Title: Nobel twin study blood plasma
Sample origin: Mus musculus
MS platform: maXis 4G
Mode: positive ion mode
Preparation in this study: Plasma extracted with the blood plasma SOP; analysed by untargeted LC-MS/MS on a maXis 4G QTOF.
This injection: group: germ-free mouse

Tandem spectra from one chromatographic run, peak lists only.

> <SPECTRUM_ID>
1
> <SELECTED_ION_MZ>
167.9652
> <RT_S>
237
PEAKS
> (81.072; 13)
> (84.961; 100)
> (91.057; 2)
> (98.069; 7)
> (102.969; 16)
> (104.975; 4)
> (105.963; 15)
> (108.026; 5)
> (109.067; 12)
> (110.070; 6)
> (111.044; 5)
> (112.032; 7)
> (120.058; 5)
> (123.082; 21)
> (123.121; 7)
> (125.988; 16)
> (126.989; 10)
> (127.074; 13)
> (130.997; 12)
> (132.013; 6)
> (133.104; 7)
> (137.060; 5)
> (143.973; 5)
> (143.999; 21)
> (149.946; 9)
> (151.109; 6)
> (156.060; 9)
> (157.959; 7)
> (159.052; 11)
> (162.006; 7)
> (166.037; 6)
> (166.060; 5)
//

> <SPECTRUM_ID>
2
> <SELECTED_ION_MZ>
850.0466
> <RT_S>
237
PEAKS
> (115.037; 7)
> (170.105; 5)
> (175.991; 5)
> (212.916; 5)
> (233.089; 7)
> (236.955; 5)
> (238.951; 6)
> (246.924; 5)
> (250.913; 5)
> (291.939; 4)
> (309.977; 5)
> (311.948; 6)
> (319.935; 7)
> (328.964; 5)
> (329.064; 5)
> (331.175; 5)
> (398.161; 5)
> (443.788; 10)
> (466.018; 4)
> (470.393; 5)
> (472.512; 5)
> (480.795; 5)
> (563.972; 7)
> (574.837; 5)
> (581.741; 5)
> (586.979; 6)
> (594.003; 5)
> (613.548; 7)
> (622.868; 6)
> (675.984; 11)
> (679.079; 5)
> (807.992; 100)
> (808.992; 10)
> (809.023; 11)
> (809.955; 6)
> (850.035; 11)
//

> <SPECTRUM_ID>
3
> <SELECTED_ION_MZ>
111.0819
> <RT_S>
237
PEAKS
> (75.013; 4)
> (78.000; 28)
> (79.001; 5)
> (79.020; 6)
> (82.998; 9)
> (84.016; 12)
> (87.005; 100)
> (88.007; 5)
> (88.023; 3)
> (90.017; 5)
> (93.021; 16)
> (93.075; 6)
> (95.061; 3)
> (96.010; 61)
> (97.010; 7)
> (98.007; 3)
> (98.949; 3)
> (99.016; 22)
> (103.023; 9)
> (105.014; 5)
> (106.015; 4)
> (107.848; 3)
> (108.042; 4)
> (109.028; 4)
> (111.081; 30)
//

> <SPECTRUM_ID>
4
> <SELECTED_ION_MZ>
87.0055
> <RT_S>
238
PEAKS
> (75.009; 19)
> (77.999; 24)
> (84.016; 100)
> (87.005; 80)
//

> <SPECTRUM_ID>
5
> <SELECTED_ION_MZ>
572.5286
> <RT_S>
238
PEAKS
> (164.983; 14)
> (167.027; 19)
> (215.063; 19)
> (247.043; 14)
> (257.892; 18)
> (260.995; 15)
> (269.320; 14)
> (300.091; 18)
> (335.939; 15)
> (336.935; 14)
> (337.791; 16)
> (342.965; 17)
> (353.116; 16)
> (361.843; 14)
> (388.015; 16)
> (409.408; 14)
> (411.366; 19)
> (412.865; 23)
> (413.019; 15)
> (425.893; 16)
> (446.991; 16)
> (447.243; 15)
> (454.721; 14)
> (456.898; 16)
> (474.993; 14)
> (485.200; 16)
> (489.287; 18)
> (494.430; 16)
> (506.752; 23)
> (507.880; 14)
> (519.491; 20)
> (526.422; 27)
> (526.506; 100)
> (527.015; 43)
> (545.967; 13)
> (547.028; 16)
//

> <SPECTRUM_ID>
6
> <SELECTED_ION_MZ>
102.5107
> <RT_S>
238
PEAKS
> (75.013; 2)
> (79.019; 52)
> (84.052; 3)
> (86.993; 2)
> (87.938; 2)
> (88.025; 100)
> (89.028; 2)
> (91.002; 4)
> (92.005; 4)
> (94.019; 2)
> (97.007; 2)
> (97.030; 49)
> (97.102; 1)
> (100.037; 2)
> (101.010; 3)
//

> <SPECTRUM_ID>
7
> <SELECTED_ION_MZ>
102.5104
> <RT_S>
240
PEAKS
> (77.952; 2)
> (79.020; 48)
> (79.109; 2)
> (80.019; 2)
> (88.025; 100)
> (88.124; 1)
> (89.022; 7)
> (90.115; 1)
> (90.950; 2)
> (97.029; 48)
> (99.023; 5)
> (100.008; 2)
//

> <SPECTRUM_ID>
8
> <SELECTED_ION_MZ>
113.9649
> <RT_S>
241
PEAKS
> (81.996; 6)
> (82.998; 5)
> (84.925; 3)
> (86.995; 7)
> (90.950; 56)
> (91.002; 44)
> (91.033; 6)
> (92.001; 25)
> (96.998; 4)
> (97.023; 5)
> (97.968; 6)
> (100.007; 29)
> (101.005; 18)
> (103.009; 7)
> (108.958; 19)
> (109.012; 8)
> (111.968; 8)
> (113.965; 100)
//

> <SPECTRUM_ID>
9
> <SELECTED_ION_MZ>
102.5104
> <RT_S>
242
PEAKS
> (79.020; 43)
> (83.973; 2)
> (88.025; 100)
> (88.055; 1)
> (89.022; 2)
> (91.003; 2)
> (91.027; 2)
> (92.003; 2)
> (97.007; 2)
> (97.029; 50)
//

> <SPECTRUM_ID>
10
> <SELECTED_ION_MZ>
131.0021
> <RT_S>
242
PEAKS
> (78.996; 23)
> (84.018; 25)
> (84.047; 36)
> (84.966; 26)
> (88.016; 26)
> (89.962; 26)
> (93.020; 27)
> (97.022; 76)
> (99.020; 41)
> (102.014; 16)
> (103.957; 29)
> (109.018; 15)
> (113.059; 43)
> (113.963; 100)
> (121.966; 69)
> (122.017; 20)
> (125.959; 29)
> (131.000; 60)
//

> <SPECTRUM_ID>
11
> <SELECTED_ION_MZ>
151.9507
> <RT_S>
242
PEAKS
> (86.059; 5)
> (107.961; 100)
> (108.962; 18)
> (109.027; 7)
> (111.082; 16)
> (118.042; 6)
> (122.963; 6)
> (123.080; 4)
> (124.016; 8)
> (128.985; 7)
> (129.959; 9)
> (132.959; 5)
> (134.952; 5)
> (139.034; 8)
> (140.029; 6)
> (141.971; 7)
> (144.118; 4)
> (146.942; 8)
> (146.997; 7)
> (151.951; 21)
//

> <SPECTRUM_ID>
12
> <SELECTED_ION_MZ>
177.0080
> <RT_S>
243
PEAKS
> (86.975; 15)
> (112.029; 16)
> (113.999; 13)
> (117.925; 9)
> (119.988; 19)
> (129.990; 12)
> (131.002; 100)
> (132.006; 14)
> (132.051; 18)
> (135.932; 16)
> (138.947; 10)
> (139.032; 10)
> (143.034; 16)
> (146.958; 16)
> (149.015; 32)
> (150.019; 11)
> (158.933; 7)
> (163.884; 14)
> (166.883; 9)
> (167.026; 33)
> (167.195; 9)
> (177.006; 38)
//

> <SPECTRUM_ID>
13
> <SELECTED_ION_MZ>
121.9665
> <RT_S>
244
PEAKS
> (79.019; 23)
> (79.056; 14)
> (80.935; 10)
> (88.023; 100)
> (90.949; 9)
> (91.027; 16)
> (94.067; 9)
> (95.086; 13)
> (97.032; 44)
> (98.946; 15)
> (104.057; 18)
> (107.026; 18)
> (108.026; 13)
> (109.946; 21)
> (111.947; 11)
> (113.965; 57)
> (115.941; 16)
> (121.965; 59)
//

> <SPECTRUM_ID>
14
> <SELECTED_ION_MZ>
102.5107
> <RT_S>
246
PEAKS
> (79.019; 100)
> (88.024; 89)
> (88.068; 6)
> (89.026; 9)
> (93.024; 5)
> (94.027; 8)
> (97.030; 45)
//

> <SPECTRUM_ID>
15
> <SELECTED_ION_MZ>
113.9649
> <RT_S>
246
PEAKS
> (82.002; 6)
> (83.061; 7)
> (90.949; 21)
> (91.002; 97)
> (91.948; 6)
> (92.001; 28)
> (92.999; 9)
> (100.008; 64)
> (100.028; 8)
> (100.948; 7)
> (101.005; 17)
> (103.997; 2)
> (112.028; 10)
> (113.965; 100)
//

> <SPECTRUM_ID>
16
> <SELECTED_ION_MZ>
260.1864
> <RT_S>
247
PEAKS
> (76.076; 6)
> (85.030; 55)
> (85.064; 8)
> (87.010; 5)
> (100.084; 4)
> (115.925; 6)
> (125.952; 5)
> (130.084; 6)
> (131.002; 21)
> (134.993; 5)
> (140.025; 12)
> (149.014; 32)
> (149.061; 9)
> (153.095; 6)
> (158.939; 7)
> (166.981; 6)
> (167.024; 17)
> (169.014; 6)
> (173.068; 5)
> (182.972; 7)
> (183.089; 4)
> (184.995; 14)
> (186.995; 5)
> (196.920; 6)
> (200.996; 7)
> (201.115; 24)
> (208.987; 6)
> (209.869; 6)
> (223.050; 37)
> (224.051; 10)
> (224.985; 7)
> (235.961; 6)
> (238.007; 4)
> (238.974; 4)
> (241.058; 11)
> (260.189; 100)
//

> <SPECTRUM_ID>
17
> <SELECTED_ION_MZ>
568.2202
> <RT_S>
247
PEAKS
> (76.044; 15)
> (131.007; 16)
> (169.955; 12)
> (171.076; 13)
> (180.882; 12)
> (186.924; 12)
> (189.067; 12)
> (209.053; 11)
> (226.090; 12)
> (272.144; 11)
> (290.934; 15)
> (297.332; 11)
> (305.971; 13)
> (342.858; 13)
> (343.961; 18)
> (346.898; 12)
> (354.112; 15)
> (354.182; 11)
> (356.954; 17)
> (360.905; 12)
> (383.057; 14)
> (388.934; 12)
> (398.115; 12)
> (410.652; 13)
> (414.898; 11)
> (420.676; 12)
> (424.891; 15)
> (432.962; 12)
> (479.929; 11)
> (484.338; 12)
> (526.511; 42)
> (559.139; 12)
> (565.294; 100)
> (565.549; 21)
> (565.890; 28)
> (566.284; 49)
//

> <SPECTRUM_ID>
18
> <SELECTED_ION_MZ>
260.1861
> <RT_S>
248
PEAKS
> (83.088; 6)
> (85.030; 94)
> (89.943; 6)
> (97.067; 6)
> (99.082; 6)
> (100.989; 5)
> (123.078; 6)
> (127.890; 5)
> (131.001; 40)
> (138.987; 4)
> (144.101; 7)
> (149.012; 16)
> (157.025; 5)
> (158.921; 5)
> (163.965; 7)
> (166.981; 25)
> (169.912; 5)
> (173.079; 4)
> (183.981; 6)
> (184.989; 11)
> (186.988; 6)
> (192.976; 5)
> (194.978; 5)
> (201.107; 10)
> (202.119; 4)
> (202.998; 5)
> (204.006; 6)
> (219.948; 5)
> (222.054; 4)
> (223.053; 14)
> (224.052; 10)
> (235.998; 5)
> (242.055; 7)
> (242.211; 6)
> (257.058; 6)
> (260.188; 100)
//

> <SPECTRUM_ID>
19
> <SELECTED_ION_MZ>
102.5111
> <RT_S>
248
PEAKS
> (79.019; 36)
> (79.061; 2)
> (81.078; 2)
> (82.018; 2)
> (84.960; 2)
> (87.995; 2)
> (88.024; 100)
> (88.081; 1)
> (89.022; 1)
> (91.003; 5)
> (92.002; 2)
> (93.020; 2)
> (97.030; 47)
> (100.006; 4)
> (101.005; 4)
//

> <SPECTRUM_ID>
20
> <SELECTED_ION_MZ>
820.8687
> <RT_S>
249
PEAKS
> (86.098; 14)
> (118.083; 13)
> (120.079; 14)
> (140.071; 19)
> (169.060; 15)
> (171.079; 27)
> (174.935; 15)
> (181.064; 15)
> (187.083; 14)
> (199.088; 16)
> (217.083; 26)
> (243.112; 18)
> (245.935; 15)
> (248.123; 20)
> (283.098; 15)
> (294.991; 22)
> (363.149; 14)
> (363.441; 15)
> (381.171; 17)
> (417.127; 15)
> (418.186; 19)
> (454.783; 13)
> (457.965; 15)
> (461.499; 15)
> (505.229; 13)
> (508.786; 19)
> (522.387; 21)
> (526.812; 18)
> (608.947; 16)
> (616.729; 16)
> (677.278; 15)
> (704.280; 14)
> (709.304; 19)
> (789.990; 20)
> (812.357; 15)
> (820.867; 100)
//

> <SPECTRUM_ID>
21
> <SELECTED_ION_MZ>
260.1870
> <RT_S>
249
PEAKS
> (85.030; 39)
> (98.067; 11)
> (98.983; 11)
> (117.090; 10)
> (118.917; 11)
> (131.003; 36)
> (136.953; 14)
> (149.014; 49)
> (156.955; 9)
> (166.980; 29)
> (167.023; 17)
> (168.978; 9)
> (172.038; 14)
> (174.002; 14)
> (184.951; 12)
> (184.993; 16)
> (189.007; 10)
> (194.976; 11)
> (198.050; 14)
> (200.928; 11)
> (201.112; 37)
> (203.002; 19)
> (205.044; 11)
> (207.077; 11)
> (218.871; 11)
> (223.051; 90)
> (224.058; 23)
> (225.048; 12)
> (225.111; 11)
> (229.944; 9)
> (235.995; 30)
> (237.972; 15)
> (239.037; 11)
> (239.174; 14)
> (245.070; 22)
> (260.189; 100)
//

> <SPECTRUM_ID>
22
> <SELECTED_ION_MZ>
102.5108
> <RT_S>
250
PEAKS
> (75.011; 3)
> (79.020; 94)
> (81.997; 3)
> (84.871; 2)
> (88.024; 100)
> (88.099; 2)
> (91.001; 7)
> (92.000; 7)
> (93.021; 6)
> (96.986; 3)
> (97.029; 57)
> (97.084; 2)
> (97.104; 2)
> (101.006; 4)
//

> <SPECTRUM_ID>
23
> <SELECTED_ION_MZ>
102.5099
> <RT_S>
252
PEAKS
> (79.019; 58)
> (88.025; 100)
> (88.077; 2)
> (91.001; 7)
> (94.030; 3)
> (95.087; 2)
> (97.030; 66)
> (100.010; 2)
//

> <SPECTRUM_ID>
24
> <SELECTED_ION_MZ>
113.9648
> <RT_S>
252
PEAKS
> (84.936; 6)
> (90.949; 30)
> (91.003; 100)
> (92.001; 23)
> (97.062; 11)
> (97.970; 13)
> (100.007; 28)
> (100.946; 7)
> (101.944; 8)
> (102.013; 11)
> (104.013; 9)
> (108.951; 6)
> (110.021; 11)
> (113.965; 75)
//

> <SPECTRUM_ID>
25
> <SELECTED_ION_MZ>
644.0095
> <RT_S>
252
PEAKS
> (123.081; 12)
> (174.904; 12)
> (184.010; 12)
> (202.895; 12)
> (217.057; 10)
> (239.913; 13)
> (241.143; 15)
> (244.940; 17)
> (254.025; 16)
> (269.932; 12)
> (270.911; 16)
> (274.880; 11)
> (277.094; 13)
> (286.358; 16)
> (290.996; 20)
> (294.038; 10)
> (324.911; 11)
> (366.768; 12)
> (385.956; 11)
> (403.022; 13)
> (424.136; 14)
> (439.352; 17)
> (442.988; 12)
> (445.963; 17)
> (446.822; 12)
> (451.887; 12)
> (451.946; 17)
> (453.721; 11)
> (471.019; 11)
> (488.825; 12)
> (505.716; 12)
> (508.663; 13)
> (561.023; 13)
> (582.826; 11)
> (603.980; 14)
> (644.009; 100)
//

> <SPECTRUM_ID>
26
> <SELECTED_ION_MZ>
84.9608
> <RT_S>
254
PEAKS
> (84.085; 13)
> (84.960; 100)
//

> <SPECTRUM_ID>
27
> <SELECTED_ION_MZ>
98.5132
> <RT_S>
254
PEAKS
> (77.997; 6)
> (79.020; 8)
> (85.882; 6)
> (86.007; 6)
> (87.005; 100)
> (87.052; 7)
> (88.005; 9)
> (88.023; 19)
> (90.054; 8)
> (96.010; 38)
//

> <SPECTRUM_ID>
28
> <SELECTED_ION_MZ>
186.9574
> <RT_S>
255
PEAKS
> (81.067; 23)
> (88.970; 25)
> (99.083; 24)
> (105.937; 18)
> (107.053; 20)
> (109.065; 21)
> (110.947; 17)
> (111.046; 28)
> (113.966; 20)
> (119.975; 20)
> (125.099; 17)
> (126.055; 22)
> (127.076; 16)
> (134.041; 28)
> (142.093; 16)
> (145.103; 33)
> (145.914; 19)
> (145.956; 33)
> (147.094; 17)
> (148.079; 22)
> (150.968; 21)
> (153.958; 21)
> (157.061; 16)
> (159.972; 40)
> (163.117; 100)
> (163.941; 68)
> (164.121; 27)
> (164.973; 22)
> (166.020; 18)
> (169.077; 25)
> (170.087; 23)
> (175.997; 17)
> (181.015; 28)
> (181.127; 59)
> (181.948; 49)
> (182.988; 18)
//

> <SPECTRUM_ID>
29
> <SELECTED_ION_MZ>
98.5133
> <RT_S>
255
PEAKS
> (86.005; 7)
> (87.005; 100)
> (96.010; 83)
//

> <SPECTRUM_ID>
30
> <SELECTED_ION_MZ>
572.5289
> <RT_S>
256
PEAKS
> (90.953; 8)
> (115.037; 17)
> (131.002; 21)
> (144.957; 7)
> (146.977; 10)
> (149.017; 8)
> (175.074; 8)
> (207.995; 9)
> (209.031; 10)
> (235.898; 8)
> (239.064; 11)
> (256.890; 7)
> (259.040; 8)
> (289.317; 9)
> (294.864; 10)
> (299.766; 9)
> (314.125; 7)
> (323.897; 14)
> (329.970; 14)
> (330.987; 11)
> (356.085; 8)
> (362.927; 9)
> (363.007; 10)
> (378.846; 7)
> (390.112; 11)
> (391.930; 12)
> (394.030; 10)
> (424.844; 7)
> (434.927; 8)
> (515.233; 8)
> (526.506; 100)
> (527.001; 19)
> (527.520; 15)
> (528.993; 13)
> (530.559; 9)
> (569.320; 10)
//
